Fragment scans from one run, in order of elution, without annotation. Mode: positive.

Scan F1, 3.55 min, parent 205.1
- 55.9 | 642
- 55.9 | 92
- 56.9 | 93
- 56.9 | 278
- 72.9 | 1000
- 91.0 | 526
- 93.0 | 237
- 100.9 | 370
- 101.9 | 743

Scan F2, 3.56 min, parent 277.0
- 128.8 | 1000
- 172.8 | 772

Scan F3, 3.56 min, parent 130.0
- 55.9 | 952
- 56.0 | 71
- 59.9 | 548
- 61.0 | 442
- 70.9 | 79
- 71.9 | 1000
- 84.0 | 346
- 84.0 | 432
- 89.9 | 89

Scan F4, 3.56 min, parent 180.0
- 53.9 | 1000
- 55.9 | 339

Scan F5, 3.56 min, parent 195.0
- 130.9 | 1000

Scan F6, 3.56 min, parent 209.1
- 55.9 | 94
- 71.9 | 152
- 72.9 | 171
- 79.0 | 37
- 79.0 | 75
- 100.9 | 21
- 132.8 | 1000
- 149.8 | 897
- 150.8 | 103
- 150.9 | 52
- 160.8 | 80
- 162.9 | 27
- 165.0 | 54
- 167.8 | 382
- 177.8 | 182
- 178.8 | 113
- 190.8 | 407
- 190.9 | 87

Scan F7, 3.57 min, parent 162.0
- 51.0 | 52
- 55.9 | 790
- 56.9 | 110
- 57.9 | 1000
- 58.9 | 422
- 72.9 | 373
- 74.9 | 157
- 98.9 | 163

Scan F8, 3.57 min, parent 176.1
- 55.9 | 1000
- 56.9 | 134
- 72.9 | 504

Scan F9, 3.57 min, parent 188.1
- 55.9 | 436
- 57.0 | 220
- 60.9 | 512
- 84.9 | 538
- 97.9 | 144
- 98.9 | 218
- 101.9 | 294
- 188.0 | 1000

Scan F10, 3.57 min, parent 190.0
- 54.9 | 330
- 55.9 | 1000
- 72.9 | 952

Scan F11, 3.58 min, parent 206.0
- 55.9 | 1000
- 71.9 | 504
- 72.9 | 211
- 79.0 | 264
- 89.9 | 986
- 113.9 | 106
- 131.9 | 228
- 132.0 | 455

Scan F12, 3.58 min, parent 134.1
- 53.9 | 77
- 57.9 | 1000
- 72.9 | 180

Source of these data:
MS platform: ABI Sciex 5600 TripleTOF
Sample: material: tryptophan metabolite calibration standards; run type: standard; method: reversed phase C18 UPLC, ABI Sciex 5600 TripleTOF; chromatography: Reversed phase; ACQUITY UPLC BEH C18 (100 x 2.1mm,1.7um); diluted factor: 1
Title: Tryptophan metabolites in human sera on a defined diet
